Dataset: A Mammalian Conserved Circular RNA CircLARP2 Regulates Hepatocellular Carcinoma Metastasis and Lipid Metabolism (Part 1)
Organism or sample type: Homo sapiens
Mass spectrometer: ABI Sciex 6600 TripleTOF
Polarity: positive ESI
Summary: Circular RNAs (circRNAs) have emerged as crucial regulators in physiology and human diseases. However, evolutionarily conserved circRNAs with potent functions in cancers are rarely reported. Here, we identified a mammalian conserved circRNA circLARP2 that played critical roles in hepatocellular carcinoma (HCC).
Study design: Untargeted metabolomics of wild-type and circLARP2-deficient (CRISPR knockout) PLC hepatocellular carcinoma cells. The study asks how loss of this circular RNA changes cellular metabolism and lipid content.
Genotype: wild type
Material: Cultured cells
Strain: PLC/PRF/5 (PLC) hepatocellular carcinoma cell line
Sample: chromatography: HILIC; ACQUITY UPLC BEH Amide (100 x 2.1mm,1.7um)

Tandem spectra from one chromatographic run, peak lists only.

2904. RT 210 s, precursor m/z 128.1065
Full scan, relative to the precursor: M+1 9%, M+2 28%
peak_mz: [43.0174,41.0389]
ab: [100,50]

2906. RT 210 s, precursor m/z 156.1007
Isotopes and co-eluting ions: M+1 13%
peak_mz: [110.0686,83.0642,93.0434,56.0518,86.0959,93.0516,82.0504,68.0478,70.0598,81.0429]
ab: [100,86,64,48,48,48,32,16,16,16]

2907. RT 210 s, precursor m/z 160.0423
peak_mz: [72.0795]
ab: [100]

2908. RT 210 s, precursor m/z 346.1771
peak_mz: [136.0804,119.0490,165.0527,91.0522,119.0582,123.0345,151.1056,226.1233,226.1465,73.0323,77.0379,81.0682,116.0174,121.0613,133.0971,147.0412,162.0552,165.0022,168.1397,176.0718,182.0758,182.0891]
ab: [100,49,36,16,11,11,11,11,11,5,5,5,5,5,5,5,5,5,5,5,5,5]

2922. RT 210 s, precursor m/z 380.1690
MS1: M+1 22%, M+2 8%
peak_mz: [380.1665,158.0782,235.0724,235.0897,299.0913,151.0538,158.0888,170.1042,216.0921,257.0706,271.0881,271.1043,307.1205]
ab: [100,13,13,13,13,7,7,7,7,7,7,7,7]

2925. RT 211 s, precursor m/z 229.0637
peak_mz: [126.0408,128.0507,224.2216,223.0994,223.9986,225.8405]
ab: [100,100,100,50,50,50]

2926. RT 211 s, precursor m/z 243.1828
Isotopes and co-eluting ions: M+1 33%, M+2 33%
peak_mz: [104.1086,60.0818,60.0742]
ab: [100,6,3]

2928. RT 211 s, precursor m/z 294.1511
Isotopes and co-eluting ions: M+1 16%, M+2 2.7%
peak_mz: [130.1022,294.1474,86.0986,60.0840,137.0429,58.0676,60.0753,107.0497,122.9847,129.0960,129.1151,163.0479,187.0913,231.0526,266.1369]
ab: [100,61,7,2,2,1,1,1,1,1,1,1,1,1,1]

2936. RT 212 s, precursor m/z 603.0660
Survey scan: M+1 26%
peak_mz: [123.1188,265.2482,265.2596,337.0609,338.0627,59.0623,69.0648,71.0857,81.0683,83.0835,95.0769,97.1018,109.1008,121.1002,177.0448,184.0648,230.0391,283.0355,285.0367,336.0426,336.0581,338.0420]
ab: [100,100,100,100,100,50,50,50,50,50,50,50,50,50,50,50,50,50,50,50,50,50]

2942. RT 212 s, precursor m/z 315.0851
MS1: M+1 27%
peak_mz: [209.0567,223.0759,251.0810,177.0650,251.0654,80.9416,181.0721,183.0802,197.0575,205.0692,208.0481,209.0729,225.0447,227.0645,233.0643,241.0912,251.0521,257.0839,269.0972]
ab: [100,100,100,67,67,33,33,33,33,33,33,33,33,33,33,33,33,33,33]

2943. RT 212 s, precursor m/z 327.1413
peak_mz: [59.0589,42.0305,98.9827,137.0377,264.0749,264.0932,309.0714]
ab: [100,18,12,12,12,6,6]

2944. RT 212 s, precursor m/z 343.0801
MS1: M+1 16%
peak_mz: [255.0579,227.0687,251.0677,253.0779,301.0653,199.0826,209.0485,213.0538,225.0594,225.0847,227.0772,230.1601,246.1247,255.0803,263.1509,268.0701,269.0719,279.0584,279.0725,283.0491,283.0728,297.0823]
ab: [100,50,50,50,50,25,25,25,25,25,25,25,25,25,25,25,25,25,25,25,25,25]

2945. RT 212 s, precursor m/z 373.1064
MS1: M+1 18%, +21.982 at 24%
peak_mz: [137.0492,167.0390]
ab: [100,50]

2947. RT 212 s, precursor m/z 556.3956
peak_mz: [556.3989,104.1041,521.1187,86.0985,181.0362,283.0610,401.1029,429.0962,60.0784,179.0451,232.0379,287.0444,338.0465,340.0311,340.0544,344.0411,371.2055,393.0553,395.0554,401.0804,411.0875,450.0480]
ab: [100,61,19,13,13,13,13,13,6,6,6,6,6,6,6,6,6,6,6,6,6,6]

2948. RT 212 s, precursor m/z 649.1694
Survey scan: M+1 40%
peak_mz: [137.0459,327.0916,467.1125,556.4155]
ab: [100,50,25,25]

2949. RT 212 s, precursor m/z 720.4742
peak_mz: [184.0778,395.0414,396.0419]
ab: [100,25,25]

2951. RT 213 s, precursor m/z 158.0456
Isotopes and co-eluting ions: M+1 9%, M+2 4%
peak_mz: [130.0667]
ab: [100]

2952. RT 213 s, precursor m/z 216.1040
peak_mz: [128.1061,84.0494,85.0650,101.0613,43.0174,65.0355,74.0227,86.1011,111.0762]
ab: [100,67,67,67,33,33,33,33,33]

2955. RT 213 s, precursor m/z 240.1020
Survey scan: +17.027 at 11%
peak_mz: [157.0621,150.0502,196.1118]
ab: [100,50,50]

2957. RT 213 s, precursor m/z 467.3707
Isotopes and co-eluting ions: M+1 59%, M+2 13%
peak_mz: [81.0694,184.0626]
ab: [100,50]

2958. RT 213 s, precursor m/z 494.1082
peak_mz: [184.0645,402.1026,423.0803]
ab: [100,100,100]

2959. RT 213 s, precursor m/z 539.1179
peak_mz: [282.0358,421.1142,539.1134]
ab: [100,100,100]

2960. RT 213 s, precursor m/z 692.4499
peak_mz: [184.0702,692.4468]
ab: [100,67]

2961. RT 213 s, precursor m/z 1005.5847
peak_mz: [711.0552]
ab: [100]

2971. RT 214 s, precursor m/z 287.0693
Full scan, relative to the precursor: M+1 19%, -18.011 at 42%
peak_mz: [181.0078,199.0211,241.0934,184.0454,199.0033,142.0003,142.0305,144.0084,151.9739,153.0081,166.0289,169.9850,195.0799,197.0318,199.0350,67.0545,71.0370,97.0019,98.9827,100.0087,112.8934,122.0574]
ab: [100,80,80,60,60,40,40,40,40,40,40,40,40,40,40,20,20,20,20,20,20,20]

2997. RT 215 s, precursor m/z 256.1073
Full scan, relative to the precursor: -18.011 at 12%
peak_mz: [136.0754,138.0792,137.0804,91.0575,119.0519,121.0566,120.0506,123.0406,167.0571,56.0465,120.0753,124.0402,124.0464,125.0517,147.0444,45.0350,92.0605,93.0583,149.0449,165.0544,210.0880,210.1022]
ab: [100,71,60,28,22,13,11,11,11,8,8,8,8,8,8,5,5,5,5,5,5,5]

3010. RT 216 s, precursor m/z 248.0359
peak_mz: [77.0452,136.0590,137.0672,188.0455,83.0577,84.0442,86.0072,86.0919,100.0762,102.0483,104.9963,107.0466,119.0473,123.0234,124.0856,125.0863,125.0973,136.0737,137.0738,146.0323,147.0615,184.0778]
ab: [100,100,100,100,50,50,50,50,50,50,50,50,50,50,50,50,50,50,50,50,50,50]

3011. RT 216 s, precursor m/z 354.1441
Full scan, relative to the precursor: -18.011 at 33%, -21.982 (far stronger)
peak_mz: [308.1628,354.1463,193.1339,276.1527,297.1403]
ab: [100,100,33,33,33]

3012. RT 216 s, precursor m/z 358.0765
peak_mz: [122.9923,165.0038,194.0293,312.0801,107.0524,120.0768,123.0390,147.0393,165.0508,167.0117,255.1722,294.0479,312.0652,91.0494,119.0412,121.9876,136.0770,172.0670,176.9995,268.0424,341.0916]
ab: [100,100,100,100,67,67,67,67,67,67,67,67,67,33,33,33,33,33,33,33,33]

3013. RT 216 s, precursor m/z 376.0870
peak_mz: [258.0648,70.0632,120.0783,165.0453,229.1400,234.0800,263.1257,263.1394,294.0406,313.0689]
ab: [100,33,33,33,33,33,33,33,33,33]

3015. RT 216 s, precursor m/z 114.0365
peak_mz: [44.0502,44.0549,44.9812,55.0557,69.0647,70.0291,72.0783,80.0516,99.0177,114.0385]
ab: [100,100,50,50,50,50,50,50,50,50]

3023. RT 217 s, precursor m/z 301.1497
peak_mz: [169.1104,70.0668,84.0519,124.0825,152.0813,98.0524,151.0934,181.1062,57.0408,97.0642,97.0794,136.0836,137.0426,152.0675,194.0979,255.1140,255.2038]
ab: [100,36,36,36,27,18,18,18,9,9,9,9,9,9,9,9,9]

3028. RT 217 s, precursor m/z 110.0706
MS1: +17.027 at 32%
peak_mz: [56.0486,81.0428,82.0453,83.0552,93.0488,110.0729]
ab: [100,50,50,50,50,50]

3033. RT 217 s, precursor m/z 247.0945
peak_mz: [124.0825,136.0656,42.0332,148.0824,159.0921,85.0326,98.0538,107.0612,118.0574,126.0295,130.0683,139.0785,146.0595,183.0745]
ab: [100,96,31,31,31,16,16,16,16,16,16,16,16,16]

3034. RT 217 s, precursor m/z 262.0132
peak_mz: [87.0346,85.0313,86.0933,87.0267,87.0398,102.0611,114.0340,142.0288,157.0709]
ab: [100,67,67,33,33,33,33,33,33]

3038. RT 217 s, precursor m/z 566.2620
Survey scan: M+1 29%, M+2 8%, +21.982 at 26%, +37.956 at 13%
peak_mz: [120.0830,276.1365,165.0996,228.1372,246.1534,376.1848,229.1210,321.1440,393.2086,101.0669,146.0612,321.1263,338.1395,376.1602,393.1891,228.1139,259.1089,303.1145,338.1628,359.1541,375.2015,393.2476]
ab: [100,73,41,41,33,33,24,24,24,16,16,16,16,16,16,8,8,8,8,8,8,8]

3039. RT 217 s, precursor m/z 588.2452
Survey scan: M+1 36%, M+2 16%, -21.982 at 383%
peak_mz: [489.1764,489.1577,489.2075,276.1319,343.1086,361.1222,444.1530]
ab: [100,52,35,17,17,17,17]

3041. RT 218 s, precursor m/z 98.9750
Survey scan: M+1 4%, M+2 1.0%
peak_mz: [55.0537,54.9849,56.9645,65.0378,80.9783,81.0403]
ab: [100,50,50,50,50,50]

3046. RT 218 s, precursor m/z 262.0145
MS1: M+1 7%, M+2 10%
peak_mz: [85.0287,86.0933,100.0257,156.0617]
ab: [100,33,33,33]

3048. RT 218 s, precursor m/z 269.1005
peak_mz: [137.0476,46.0668,165.0545,136.0771,182.0511,136.0624,56.0497,94.0369,98.0594,136.0410,91.0549,148.0209,178.0875]
ab: [100,47,6,5,4,4,3,3,2,2,2,2,2]

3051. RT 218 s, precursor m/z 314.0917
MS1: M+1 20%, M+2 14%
peak_mz: [137.0460,136.0591,97.0227,162.0730,164.0595,178.0725,97.0407,164.0433,250.0890,268.0748]
ab: [100,47,27,14,14,14,7,7,7,7]

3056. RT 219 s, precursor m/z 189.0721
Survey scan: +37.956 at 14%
peak_mz: [107.0569,66.0332,82.0631,84.0752,85.0780,100.0707,144.0136,144.0558,155.0574]
ab: [100,50,50,50,50,50,50,50,50]

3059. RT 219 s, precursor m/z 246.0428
peak_mz: [84.0481,85.0275,130.0555,175.1016]
ab: [100,100,50,50]

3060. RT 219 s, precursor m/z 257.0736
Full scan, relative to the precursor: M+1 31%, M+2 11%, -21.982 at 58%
peak_mz: [98.9716,125.0345,257.0728]
ab: [100,100,100]

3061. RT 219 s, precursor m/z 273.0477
peak_mz: [152.0450]
ab: [100]

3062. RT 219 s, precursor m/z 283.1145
peak_mz: [136.0640,122.0684,151.0918,59.0590,82.0249,101.0218,123.0703,140.0646,148.0619,150.0555,151.1004]
ab: [100,10,10,5,5,5,5,5,5,5,5]

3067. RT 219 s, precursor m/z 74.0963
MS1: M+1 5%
peak_mz: [46.0668,74.0965,44.0465,53.0157,57.0472]
ab: [100,100,33,33,33]

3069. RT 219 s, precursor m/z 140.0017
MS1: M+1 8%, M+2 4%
peak_mz: [54.9859,98.9758]
ab: [100,50]

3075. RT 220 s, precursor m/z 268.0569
peak_mz: [136.0623,180.0846,45.0472,57.0324,73.0263,107.0452,120.0784,121.0721,150.0847,165.0436,167.0463,226.0471]
ab: [100,7,2,2,2,2,2,2,2,2,2,2]

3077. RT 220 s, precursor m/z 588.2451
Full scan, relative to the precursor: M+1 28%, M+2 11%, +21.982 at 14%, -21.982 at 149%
peak_mz: [588.2383,489.1795,285.0386,489.2013,471.1576]
ab: [100,22,13,9,4]

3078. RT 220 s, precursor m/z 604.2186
peak_mz: [604.2173,505.1776,300.9922,487.1335,505.1176,505.1397,530.1071,588.2485]
ab: [100,35,12,12,12,12,12,12]

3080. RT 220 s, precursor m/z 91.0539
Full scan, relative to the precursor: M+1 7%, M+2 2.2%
peak_mz: [65.0412,91.0575,51.0273,63.0195]
ab: [100,60,20,20]

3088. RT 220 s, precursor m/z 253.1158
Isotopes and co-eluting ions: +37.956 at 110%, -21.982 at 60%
peak_mz: [131.9970,105.9778,140.0280]
ab: [100,50,50]

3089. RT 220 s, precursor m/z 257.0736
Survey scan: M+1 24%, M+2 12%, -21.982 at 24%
peak_mz: [98.9688]
ab: [100]

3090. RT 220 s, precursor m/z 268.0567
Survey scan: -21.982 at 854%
peak_mz: [136.0623,180.0770,59.0503,152.0519,57.0355,120.0738,120.0846,121.0783,167.0445,180.0921,209.0587]
ab: [100,13,7,7,3,3,3,3,3,3,3]

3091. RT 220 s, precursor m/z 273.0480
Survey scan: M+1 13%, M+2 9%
peak_mz: [108.0420,232.1664]
ab: [100,100]

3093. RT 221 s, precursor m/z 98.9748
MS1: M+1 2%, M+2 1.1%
peak_mz: [54.9870,42.0351,55.0526,82.0669,98.9716]
ab: [100,33,33,33,33]

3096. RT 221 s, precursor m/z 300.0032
peak_mz: [89.0586,136.0541]
ab: [100,100]

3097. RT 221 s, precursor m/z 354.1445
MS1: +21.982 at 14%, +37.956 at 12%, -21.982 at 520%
peak_mz: [219.1455,251.1123,72.0783,74.0929,251.1368,292.1331,297.1236,308.1433,320.1552]
ab: [100,100,50,50,50,50,50,50,50]

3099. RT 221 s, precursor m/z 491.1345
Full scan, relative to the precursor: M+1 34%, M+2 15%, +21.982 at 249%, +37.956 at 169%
peak_mz: [268.0426,432.0793,473.1668]
ab: [100,14,14]
